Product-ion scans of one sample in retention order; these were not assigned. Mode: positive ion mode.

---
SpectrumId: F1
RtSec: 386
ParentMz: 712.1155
peak_mz: [238.0461, 260.0167, 260.0257, 436.0077, 495.5180, 497.0582, 590.0011, 617.2357, 617.2706, 651.0337, 651.0732, 651.0875, 712.1117]
h: [4, 3, 4, 4, 3, 100, 3, 3, 3, 6, 4, 4, 7]

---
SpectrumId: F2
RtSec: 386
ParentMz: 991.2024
peak_mz: [104.1055, 238.0505, 254.0220, 497.0488, 517.1130, 517.1385, 599.3080, 734.0767, 734.1147, 736.0502, 754.1277, 754.1508, 754.1855, 776.0099, 776.2057, 884.1765, 988.1418, 991.1965]
h: [2, 2, 2, 2, 3, 5, 2, 2, 5, 2, 5, 6, 10, 2, 2, 2, 2, 100]

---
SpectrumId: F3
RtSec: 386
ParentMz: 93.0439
peak_mz: [66.0378, 93.0475]
h: [100, 100]

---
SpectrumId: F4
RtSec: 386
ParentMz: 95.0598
peak_mz: [41.0389, 54.0294, 68.0490, 95.0576]
h: [100, 50, 50, 100]

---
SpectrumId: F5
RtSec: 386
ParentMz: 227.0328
peak_mz: [69.0636, 76.0384, 83.0629, 95.0535, 105.9967, 110.0686, 124.0059, 124.0857]
h: [16, 49, 49, 16, 82, 66, 100, 82]

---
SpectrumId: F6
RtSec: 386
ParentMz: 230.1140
peak_mz: [70.0610, 84.0520, 97.0269, 112.0485, 127.0903, 148.0790, 188.1015, 213.0887]
h: [100, 6, 6, 6, 6, 6, 6, 6]

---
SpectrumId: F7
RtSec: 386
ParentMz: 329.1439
peak_mz: [70.0680, 81.0290, 84.0572, 96.0549, 98.9758, 109.0713, 123.0750, 134.0569, 136.0853, 151.0883, 162.0677, 168.0704, 180.0695, 180.0846, 197.1009, 311.1302]
h: [15, 15, 29, 29, 15, 15, 15, 15, 29, 29, 15, 15, 15, 15, 100, 15]

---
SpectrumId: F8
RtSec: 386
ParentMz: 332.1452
peak_mz: [45.0303, 57.0335, 60.0774, 71.0690, 86.0920, 104.1085, 124.9968, 149.0742, 166.0598, 184.0664, 332.1430]
h: [3, 3, 3, 3, 7, 100, 7, 4, 3, 13, 4]

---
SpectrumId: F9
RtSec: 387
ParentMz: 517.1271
peak_mz: [104.1070, 221.0134, 260.0236, 280.0946, 517.1260]
h: [25, 17, 5, 100, 5]

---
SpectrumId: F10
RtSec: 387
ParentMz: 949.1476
peak_mz: [280.0899, 497.0522, 550.9034, 611.9617, 611.9895, 712.0783, 712.1083, 712.1946, 734.0999, 734.1874, 888.0756, 888.1133, 888.1594, 940.4382, 946.1352, 946.2389, 949.1503]
h: [6, 3, 3, 3, 3, 3, 3, 3, 67, 3, 9, 9, 3, 3, 3, 3, 100]

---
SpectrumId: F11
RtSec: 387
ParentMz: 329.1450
peak_mz: [84.0507, 84.0623, 98.9772, 98.9884, 123.0750, 134.0667, 136.0869, 151.0987, 180.0657, 180.0771, 197.1068, 239.1185]
h: [39, 26, 26, 26, 13, 13, 52, 65, 13, 26, 100, 13]

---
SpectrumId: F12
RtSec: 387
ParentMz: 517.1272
peak_mz: [104.1027, 104.1156, 221.0175, 258.1191, 260.0258, 279.2392, 280.0876, 446.1690, 517.1196]
h: [11, 2, 21, 2, 6, 4, 100, 2, 4]

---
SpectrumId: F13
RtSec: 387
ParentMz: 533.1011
peak_mz: [104.1056, 236.9873, 280.0852, 296.0611, 413.2328]
h: [30, 30, 90, 100, 7]

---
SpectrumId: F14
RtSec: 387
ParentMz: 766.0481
peak_mz: [275.9941, 291.9673, 296.0611, 513.0406, 513.0756, 528.9815, 529.0074, 529.1852]
h: [24, 37, 12, 100, 61, 24, 61, 12]

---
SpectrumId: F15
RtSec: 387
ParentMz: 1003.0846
peak_mz: [497.0522, 513.0343, 529.0009, 529.0365, 734.0580, 750.0662, 750.1278, 758.8743, 766.0488, 766.0721, 766.1071, 941.8695, 942.9781, 1000.0161]
h: [13, 25, 13, 13, 13, 100, 38, 13, 51, 25, 13, 13, 13, 13]

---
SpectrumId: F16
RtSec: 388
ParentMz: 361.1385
peak_mz: [59.9903, 70.0668, 85.0262, 86.0933, 97.0324, 104.1042, 112.0827, 116.0537, 209.0851, 235.0723, 252.1041, 252.1131, 269.1249, 270.1148, 288.1310, 298.1053, 315.1336, 344.1297]
h: [33, 33, 100, 33, 33, 33, 33, 33, 67, 67, 67, 67, 67, 67, 67, 67, 100, 67]

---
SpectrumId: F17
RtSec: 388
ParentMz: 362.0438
peak_mz: [60.0850, 86.0946, 152.0346, 158.0746, 167.0391, 184.0073, 186.0104, 186.0219, 201.0225, 213.0969, 217.9967, 232.9957, 266.9944, 284.9934, 316.1372, 320.0469, 344.0749, 362.0413]
h: [25, 75, 25, 25, 25, 25, 25, 25, 25, 25, 50, 75, 50, 50, 75, 100, 50, 100]

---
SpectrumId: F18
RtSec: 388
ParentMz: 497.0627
peak_mz: [106.0213, 167.9830, 185.9913, 198.9776, 242.0063, 242.0260, 259.2175, 260.0304, 361.9825, 374.9620, 423.0166, 436.0050, 436.0226, 436.0402]
h: [3, 12, 6, 25, 3, 6, 3, 100, 3, 3, 3, 9, 9, 3]

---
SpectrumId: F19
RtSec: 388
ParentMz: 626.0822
peak_mz: [86.0946, 353.9402, 371.1080, 389.0454, 408.7005, 409.9514, 411.0590, 470.9866, 471.0110, 471.0568, 471.0781, 565.0268, 624.1468, 624.3329]
h: [6, 6, 6, 86, 6, 100, 6, 18, 81, 18, 6, 6, 6, 6]

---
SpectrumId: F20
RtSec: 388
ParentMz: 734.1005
peak_mz: [167.9721, 198.9756, 260.0123, 260.0349, 275.9871, 392.0418, 435.9845, 436.0138, 436.0343, 497.0710, 550.9166, 579.0077, 673.0016, 673.0345, 673.1001, 731.8210, 731.8591, 734.0999]
h: [1, 3, 4, 4, 1, 2, 1, 1, 1, 30, 1, 1, 1, 5, 2, 2, 2, 100]

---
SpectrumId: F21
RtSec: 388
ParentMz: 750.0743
peak_mz: [198.9637, 260.0213, 275.9964, 436.0138, 497.0679, 497.1212, 511.4155, 513.0342, 513.0565, 689.0119, 689.0340, 689.0562, 734.0504, 734.1037, 734.1304, 750.0778]
h: [2, 5, 15, 3, 15, 2, 2, 40, 15, 8, 5, 3, 2, 5, 2, 100]

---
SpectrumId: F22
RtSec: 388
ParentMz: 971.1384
peak_mz: [497.0585, 734.1227, 910.0612, 968.0759, 968.1852, 971.1432]
h: [2, 4, 1, 1, 1, 100]

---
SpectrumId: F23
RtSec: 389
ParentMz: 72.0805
peak_mz: [42.0333, 72.0772]
h: [100, 100]

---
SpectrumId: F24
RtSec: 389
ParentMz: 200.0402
peak_mz: [72.0795, 81.0441, 95.0864, 98.9702, 117.0398, 129.1006, 137.0739]
h: [50, 50, 50, 100, 50, 50, 100]

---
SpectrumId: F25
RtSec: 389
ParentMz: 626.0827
peak_mz: [70.0657, 86.0920, 200.0434, 389.0343, 389.0620, 409.9486, 409.9828, 471.0110, 471.0446, 511.1835, 565.0068, 565.0302, 582.3092]
h: [7, 7, 7, 60, 44, 100, 40, 30, 7, 7, 7, 15, 7]

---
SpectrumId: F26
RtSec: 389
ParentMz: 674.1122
peak_mz: [126.0500, 136.0607, 200.0275, 216.0115, 260.0168, 260.0236, 396.9148, 396.9344, 421.1257, 437.0649, 497.0366, 497.0522, 497.0836, 497.0898, 538.9501, 538.9893, 539.0252, 551.9692]
h: [20, 40, 20, 20, 40, 20, 40, 40, 20, 100, 40, 20, 60, 20, 20, 40, 40, 20]

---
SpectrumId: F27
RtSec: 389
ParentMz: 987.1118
peak_mz: [437.0766, 690.8685, 734.0694, 734.1075, 734.1494, 750.0778, 987.1177]
h: [5, 5, 5, 5, 5, 9, 100]

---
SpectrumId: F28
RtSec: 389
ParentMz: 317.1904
peak_mz: [98.9759, 109.0288, 116.0674, 130.0957, 203.1400, 317.1926]
h: [50, 50, 100, 100, 50, 50]

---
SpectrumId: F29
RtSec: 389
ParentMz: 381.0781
peak_mz: [165.9910, 168.0013, 179.9998, 182.0171, 235.0789, 247.0295, 264.0568, 264.0750, 276.0666, 276.0829, 337.0836, 365.1148, 381.0821]
h: [16, 47, 16, 100, 16, 16, 16, 16, 16, 16, 16, 16, 47]

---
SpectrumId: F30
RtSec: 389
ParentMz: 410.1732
peak_mz: [74.0543, 84.0430, 126.0470, 126.0580, 136.0673, 138.0530, 144.0659, 186.0757, 204.0845, 207.0926, 274.9680, 312.0332, 330.0515]
h: [50, 100, 50, 100, 100, 100, 50, 100, 50, 50, 50, 50, 100]

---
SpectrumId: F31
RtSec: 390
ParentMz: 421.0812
peak_mz: [136.0378, 140.0215, 167.9995, 177.0315, 207.0158, 235.0229, 253.9662, 391.0938]
h: [100, 50, 50, 100, 50, 100, 50, 50]

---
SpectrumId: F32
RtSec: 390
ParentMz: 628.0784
peak_mz: [200.0376, 280.0924, 391.0327, 391.0549, 391.0660, 409.9602, 411.9543, 411.9742, 471.0112, 472.9926, 473.0262, 473.0384, 628.0852]
h: [18, 18, 54, 36, 18, 18, 100, 72, 18, 36, 54, 18, 36]

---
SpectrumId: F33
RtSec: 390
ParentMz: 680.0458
peak_mz: [280.0853, 350.9961, 374.0049, 412.9331, 430.9467, 430.9846, 465.1679, 526.9669, 527.0056, 544.9861, 615.6140, 657.8358, 662.0160, 680.0378]
h: [8, 84, 16, 8, 24, 8, 8, 16, 8, 58, 8, 8, 8, 100]

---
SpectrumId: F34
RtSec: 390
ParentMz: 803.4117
peak_mz: [195.0801, 647.9974, 648.0332, 695.8752, 697.6816, 698.0194, 698.0417, 698.3239, 698.3610, 785.3552, 786.3361, 786.3755, 786.4110, 800.8920, 800.9278, 803.4233]
h: [3, 3, 3, 3, 3, 3, 6, 3, 3, 3, 3, 6, 3, 3, 3, 100]

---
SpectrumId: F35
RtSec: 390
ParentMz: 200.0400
peak_mz: [62.9828, 72.0796, 98.9731, 111.0912, 129.0990, 133.0566]
h: [33, 33, 100, 33, 67, 33]

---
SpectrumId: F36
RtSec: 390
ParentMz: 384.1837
peak_mz: [104.1056, 110.0701, 156.0723, 174.0081, 181.0950, 201.1162, 201.1322, 222.9984, 254.9929, 255.0917, 294.1204, 306.1264, 324.1199, 324.9604, 324.9781, 325.0009]
h: [50, 50, 100, 50, 50, 100, 50, 50, 50, 100, 50, 50, 50, 50, 50, 100]

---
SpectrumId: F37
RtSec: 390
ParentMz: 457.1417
peak_mz: [70.0680, 86.0934, 104.1042, 198.9658, 200.0415, 221.0260, 243.0635, 243.0941, 260.0237, 280.0947, 358.1111]
h: [12, 6, 29, 6, 17, 35, 6, 12, 6, 100, 12]

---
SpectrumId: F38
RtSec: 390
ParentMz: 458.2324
peak_mz: [104.1056, 200.0316, 220.9988, 221.0197, 244.1074, 280.0900, 280.1018, 281.0904, 281.1069, 343.1530, 343.1712, 361.1811, 361.2078]
h: [50, 50, 25, 50, 25, 50, 25, 100, 50, 25, 25, 50, 25]

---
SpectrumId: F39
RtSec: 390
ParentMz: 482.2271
peak_mz: [283.1604, 283.1817, 480.5867]
h: [100, 100, 100]

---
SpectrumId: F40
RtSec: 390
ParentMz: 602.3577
peak_mz: [70.0657, 104.0512, 136.0624, 260.0396, 280.0853, 326.1216, 384.1854, 397.9852, 404.9962, 428.0490, 458.2383, 464.2591, 475.7226, 501.2342, 554.2167, 571.3074, 571.3578, 574.2905]
h: [100, 50, 50, 100, 50, 100, 50, 50, 50, 50, 50, 50, 50, 50, 50, 50, 50, 50]

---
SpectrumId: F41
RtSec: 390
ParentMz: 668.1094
peak_mz: [136.0608, 136.0673, 280.0806, 321.0459, 403.0359, 403.0867, 522.9906, 523.0549, 668.1077]
h: [100, 25, 25, 25, 25, 25, 25, 25, 50]

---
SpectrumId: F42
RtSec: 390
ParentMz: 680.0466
peak_mz: [280.0830, 350.9935, 374.0077, 392.0364, 405.0160, 412.9360, 430.9438, 430.9671, 430.9846, 496.9741, 526.9766, 527.0121, 544.9697, 644.0579, 662.0196, 680.0451]
h: [9, 63, 27, 9, 9, 9, 18, 27, 9, 9, 27, 9, 100, 9, 9, 99]

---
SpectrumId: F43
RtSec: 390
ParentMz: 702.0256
peak_mz: [296.0854, 351.0040, 374.0267, 702.0236]
h: [12, 12, 12, 100]

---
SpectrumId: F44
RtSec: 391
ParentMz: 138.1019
peak_mz: [68.0478]
h: [100]

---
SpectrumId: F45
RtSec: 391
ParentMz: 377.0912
peak_mz: [200.0494, 215.1078, 377.0873]
h: [100, 10, 10]

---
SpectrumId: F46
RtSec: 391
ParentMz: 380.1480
peak_mz: [130.0475, 162.0175, 164.0234, 216.0590, 234.0780, 260.0258]
h: [50, 100, 50, 50, 50, 50]

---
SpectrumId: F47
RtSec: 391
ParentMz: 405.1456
peak_mz: [70.0656, 110.0656, 165.0526, 165.0671, 175.1146, 203.9539, 205.9596, 219.0831, 249.9422, 249.9556, 251.9680, 285.0930, 285.1049, 361.0420, 375.1252, 375.1442, 405.1401, 405.1515]
h: [8, 8, 8, 8, 17, 17, 17, 25, 25, 25, 100, 17, 34, 17, 55, 25, 25, 17]

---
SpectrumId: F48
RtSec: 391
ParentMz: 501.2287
peak_mz: [200.0275, 200.0514, 313.1933, 404.1706]
h: [100, 100, 100, 100]

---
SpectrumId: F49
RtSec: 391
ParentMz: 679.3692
peak_mz: [216.0094, 513.7920, 656.7617]
h: [50, 100, 50]

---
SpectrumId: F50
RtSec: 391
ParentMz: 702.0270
peak_mz: [280.0828, 350.9669, 350.9906, 351.0170, 374.0210, 405.1429, 679.3193, 702.0344]
h: [13, 13, 13, 13, 13, 13, 13, 100]

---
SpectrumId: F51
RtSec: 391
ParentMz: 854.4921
peak_mz: [216.0156, 854.4793]
h: [7, 100]

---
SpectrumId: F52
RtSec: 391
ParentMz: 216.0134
peak_mz: [44.0484, 73.0335, 98.9800]
h: [100, 22, 22]

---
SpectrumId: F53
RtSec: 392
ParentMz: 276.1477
peak_mz: [60.0763, 84.0829, 85.0262, 87.0451, 102.0583, 103.0316, 115.0356, 129.1005, 130.0844, 144.1013, 147.1025, 258.1259]
h: [13, 51, 100, 13, 25, 13, 13, 13, 51, 13, 13, 13]

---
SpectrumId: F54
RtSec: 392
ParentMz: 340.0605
peak_mz: [118.0269, 122.0234, 130.0459, 162.0157, 164.0306, 164.0432, 177.0295, 177.0389, 200.0434, 219.0269, 235.0249]
h: [50, 50, 50, 100, 50, 50, 100, 50, 100, 50, 50]

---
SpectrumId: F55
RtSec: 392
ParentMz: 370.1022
peak_mz: [58.0654, 104.1041, 169.9960, 170.9978, 171.0144, 236.0255, 241.0781, 265.0486, 282.0806, 326.0656]
h: [33, 67, 67, 100, 33, 67, 33, 33, 33, 33]

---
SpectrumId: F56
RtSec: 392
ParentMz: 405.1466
peak_mz: [70.0668, 143.0371, 165.0581, 175.1276, 205.9616, 213.0866, 219.0748, 219.0872, 249.9489, 249.9556, 251.9568, 251.9970, 266.9691, 285.0978, 315.1036, 333.1091, 375.1225, 405.1429]
h: [13, 13, 26, 26, 39, 13, 26, 26, 26, 39, 86, 13, 26, 39, 26, 26, 100, 39]

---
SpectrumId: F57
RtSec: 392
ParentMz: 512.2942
peak_mz: [70.0609, 133.0809, 155.0749, 173.0861, 236.1292, 323.2096, 337.1995, 385.7209]
h: [50, 50, 50, 50, 50, 50, 100, 50]

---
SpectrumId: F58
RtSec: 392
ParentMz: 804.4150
peak_mz: [602.3392, 602.3772, 804.4108]
h: [11, 11, 100]

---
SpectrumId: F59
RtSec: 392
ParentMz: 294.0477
peak_mz: [88.0352, 100.0215, 144.0137, 157.0411, 162.0159, 162.0302, 203.0559, 203.0659, 206.1292]
h: [20, 40, 20, 40, 20, 20, 100, 20, 20]

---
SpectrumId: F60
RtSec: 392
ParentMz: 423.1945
peak_mz: [40.9624, 266.1067, 308.1261, 326.1521, 363.1627]
h: [25, 50, 100, 25, 25]

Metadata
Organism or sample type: Homo sapiens
MS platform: ABI Sciex 6600 TripleTOF
Study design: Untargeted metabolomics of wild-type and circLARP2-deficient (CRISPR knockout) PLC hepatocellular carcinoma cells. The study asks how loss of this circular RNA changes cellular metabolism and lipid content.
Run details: strain: PLC/PRF/5 (PLC) hepatocellular carcinoma cell line; material: Cultured cells; genotype: wild type; chromatography: HILIC; ACQUITY UPLC BEH Amide (100 x 2.1mm,1.7um)
Data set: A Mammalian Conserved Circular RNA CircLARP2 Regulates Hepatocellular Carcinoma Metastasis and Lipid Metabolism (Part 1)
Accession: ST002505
